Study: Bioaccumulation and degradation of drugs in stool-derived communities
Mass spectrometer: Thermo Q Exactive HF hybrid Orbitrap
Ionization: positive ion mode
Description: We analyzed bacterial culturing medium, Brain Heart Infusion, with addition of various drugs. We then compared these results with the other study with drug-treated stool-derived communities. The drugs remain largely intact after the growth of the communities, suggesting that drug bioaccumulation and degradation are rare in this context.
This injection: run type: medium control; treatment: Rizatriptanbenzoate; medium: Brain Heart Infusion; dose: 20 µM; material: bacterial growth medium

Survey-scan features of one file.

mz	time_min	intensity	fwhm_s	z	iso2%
72.081	0.34	3.6e6	13	-	-
115.123	0.34	3.0e6	1	-	-
142.962	0.34	2.8e6	2	-	-
233.915	0.34	2.5e6	1	-	-
235.913	0.34	2.1e6	1	-	-
140.962	0.34	2.1e6	2	-	-
142.959	0.34	1.9e6	2	-	-
144.138	0.34	1.6e6	1	-	-
111.969	0.34	1.5e6	2	-	-
88.076	0.34	1.4e6	1	-	-
112.095	0.34	1.4e6	1	-	-
286.892	0.34	1.3e6	2	-	-
366.798	0.34	1.3e6	1	-	-
143.154	0.34	1.2e6	1	-	-
96.081	0.34	1.1e6	1	-	-
87.004	0.34	1.1e6	1	-	-
98.097	0.34	1.0e6	1	-	-
156.150	0.34	1.0e6	1	-	-
115.095	0.34	9.4e5	1	-	-
313.144	0.34	9.3e5	13	-	-
130.098	0.34	8.7e5	1	-	-
141.952	0.34	8.0e5	2	-	-
125.107	0.34	7.0e5	1	-	-
137.107	0.34	6.9e5	1	-	-
462.727	0.34	6.6e5	1	-	-
147.978	0.34	6.2e5	2	-	-
260.201	0.34	6.1e5	2	-	-
314.850	0.34	5.6e5	2	-	-
466.723	0.34	5.3e5	1	-	-
141.928	0.34	5.2e5	1	-	-
116.082	0.34	5.0e5	1	-	-
146.947	0.34	4.7e5	2	-	-
99.011	0.34	4.7e5	1	-	-
129.102	0.34	4.6e5	1	-	-
368.794	0.34	4.5e5	1	-	-
300.897	0.34	4.5e5	1	-	-
112.967	0.34	3.7e5	2	-	-
163.991	0.34	3.6e5	3	-	-
143.959	0.34	3.7e6	2	-	-
285.894	0.34	3.2e6	2	-	-
118.065	0.34	3.0e6	4	1	-
464.723	0.34	2.7e6	1	-	-
336.803	0.34	2.4e6	2	-	-
405.824	0.34	1.9e6	2	1	70
303.904	0.34	1.8e6	2	-	-
145.954	0.34	1.8e6	2	-	-
364.798	0.34	1.7e6	1	-	-
157.974	0.34	1.5e6	1	-	-
72.938	0.34	1.5e6	2	-	-
357.824	0.34	1.4e6	1	-	-
145.979	0.34	1.3e6	1	-	-
291.885	0.34	1.3e6	2	-	-
128.951	0.34	1.1e6	2	-	-
116.972	0.34	1.0e6	2	-	-
327.918	0.34	1.0e6	3	-	-
409.820	0.34	9.8e5	1	-	-
318.887	0.34	9.4e5	3	-	-
332.911	0.34	9.4e5	3	-	-
100.932	0.34	9.3e5	2	-	-
95.974	0.34	8.0e5	2	-	-
309.895	0.34	7.1e5	2	-	-
507.750	0.34	7.0e5	2	-	-
107.518	0.34	6.7e5	3	-	-
130.967	0.34	6.5e5	2	-	-
212.074	0.34	6.3e5	2	-	-
98.962	0.34	5.9e5	1	-	-
377.830	0.34	5.9e5	2	-	-
141.954	0.34	5.7e5	2	-	-
70.066	0.34	5.7e5	2	-	-
503.754	0.34	5.6e5	2	-	-
131.930	0.34	5.4e5	1	-	-
437.815	0.34	5.3e5	2	-	-
114.964	0.34	5.2e5	2	-	-
158.972	0.34	5.2e5	1	-	-
177.980	0.34	5.0e5	4	-	-
108.518	0.34	4.9e5	2	-	-
118.968	0.34	4.5e5	1	-	-
506.751	0.34	4.3e5	2	-	-
112.956	0.34	4.3e5	2	-	-
185.983	0.34	4.3e5	7	-	-
96.962	0.34	4.2e5	2	-	-
96.972	0.34	4.1e5	2	-	-
623.684	0.34	3.9e5	2	-	-
160.969	0.34	3.8e5	2	-	-
210.059	0.34	3.7e5	5	-	-
384.808	0.34	3.6e5	2	-	-
400.822	0.34	3.6e5	2	-	-
324.217	0.34	3.6e5	1	-	-
326.920	0.35	2.8e6	3	-	-
181.988	0.35	2.5e6	7	-	-
180.160	0.35	1.2e6	13	-	-
109.023	0.35	1.1e6	2	-	-
433.819	0.35	8.2e5	3	-	-
137.000	0.35	8.0e5	7	-	-
202.123	0.35	7.1e5	14	-	-
129.959	0.35	6.5e5	7	-	-
400.845	0.35	6.3e5	3	-	-
125.972	0.35	5.7e5	6	-	-
160.965	0.35	5.5e5	3	-	-
163.965	0.35	4.3e5	3	-	-
449.814	0.35	3.7e5	3	-	-
166.098	0.35	1.9e6	4	-	-
125.071	0.35	1.8e6	4	-	-
142.991	0.35	1.2e6	6	-	-
110.522	0.35	1.1e6	2	-	-
355.876	0.35	7.0e5	3	-	-
89.060	0.35	5.1e5	12	-	-
124.087	0.36	3.5e6	13	1	-
692.346	0.36	1.6e6	2	-	-
536.166	0.36	1.4e6	2	1	-
680.481	0.36	1.2e6	2	1	-
708.512	0.36	1.2e6	2	1	-
694.344	0.36	1.1e6	2	-	-
188.979	0.36	8.9e5	7	-	-
171.149	0.36	8.3e5	14	-	-
663.454	0.36	6.3e5	2	-	-
158.154	0.36	5.0e5	4	-	-
152.995	0.36	4.3e5	4	-	-
107.071	0.37	7.7e5	14	-	-
279.159	0.37	5.1e5	3	-	-
313.929	0.37	4.5e5	3	-	-
488.194	0.37	1.2e6	2	-	-
490.192	0.37	8.7e5	2	-	-
475.311	0.37	5.5e5	2	-	-
207.124	0.37	5.3e5	4	-	-
96.310	0.37	5.1e5	2	-	-
660.577	0.37	4.2e5	2	-	-
630.458	0.37	4.1e5	2	-	-
196.048	0.37	4.0e5	4	-	-
614.464	0.38	3.4e6	2	-	-
605.392	0.38	1.9e6	2	1	-
205.144	0.38	1.4e6	2	-	-
477.365	0.38	9.0e5	2	-	-
201.991	0.38	8.2e5	4	-	-
358.202	0.38	7.6e5	2	-	-
374.254	0.38	3.9e5	2	-	-
537.536	0.38	3.9e5	4	-	-
226.180	0.39	2.3e6	2	-	-
228.196	0.39	2.1e6	3	-	-
87.045	0.39	1.8e6	2	-	-
226.012	0.39	1.3e6	6	-	-
244.191	0.39	1.1e6	1	-	-
220.170	0.39	8.1e5	2	-	-
209.154	0.39	6.2e5	2	-	-
135.081	0.39	6.0e5	2	-	-
384.347	0.39	5.5e5	4	-	-
602.428	0.39	4.6e5	2	-	-
399.224	0.39	4.3e5	2	-	-
585.401	0.39	4.0e5	3	-	-
97.969	0.39	3.7e6	5	-	-
559.166	0.39	3.4e6	2	1	-
600.192	0.39	2.9e6	2	1	32
130.050	0.39	2.4e6	2	-	-
223.988	0.39	2.3e6	7	-	-
381.298	0.39	2.2e6	2	-	-
213.139	0.39	2.0e6	2	1	-
165.139	0.39	7.0e5	2	-	-
380.337	0.39	6.5e5	1	-	-
239.128	0.39	6.0e5	2	-	-
421.251	0.39	5.8e5	1	-	-
393.220	0.39	5.6e5	2	-	-
228.008	0.39	5.5e5	7	-	-
163.075	0.39	5.0e5	2	-	-
181.015	0.39	4.1e5	6	-	-
639.272	0.39	4.0e5	2	-	-
143.981	0.39	3.6e5	4	-	-
172.956	0.40	4.2e6	2	-	-
359.316	0.40	2.3e6	2	1	-
454.262	0.40	2.2e6	2	1	-
426.230	0.40	2.1e6	2	-	-
500.267	0.40	1.7e6	2	-	-
135.092	0.40	1.6e6	2	-	-
592.390	0.40	1.5e6	1	-	-
472.236	0.40	1.5e6	2	-	-
248.148	0.40	1.4e6	2	-	-
174.953	0.40	1.3e6	2	-	-
217.107	0.40	1.1e6	2	-	-
175.119	0.40	1.1e6	2	-	-
178.123	0.40	1.1e6	2	-	-
213.983	0.40	1.0e6	2	-	-
147.113	0.40	9.7e5	3	-	-
369.246	0.40	9.6e5	2	-	-
188.001	0.40	8.7e5	2	-	-
341.924	0.40	8.3e5	6	-	-
199.975	0.40	6.5e5	2	-	-
239.237	0.40	5.0e5	2	-	-
341.305	0.40	4.7e5	2	-	-
429.214	0.40	4.6e5	2	-	-
424.363	0.40	4.3e5	2	-	-
92.037	0.40	4.1e5	12	-	-
355.285	0.41	4.2e6	2	-	-
222.185	0.41	3.8e6	3	1	-
373.295	0.41	3.4e6	2	-	-
531.134	0.41	3.4e6	2	1	-
572.161	0.41	3.3e6	2	1	29
234.132	0.41	2.3e6	2	-	-
250.165	0.41	1.7e6	2	-	-
348.311	0.41	1.5e6	2	-	-
313.274	0.41	9.8e5	3	-	-
151.123	0.41	9.3e5	2	-	-
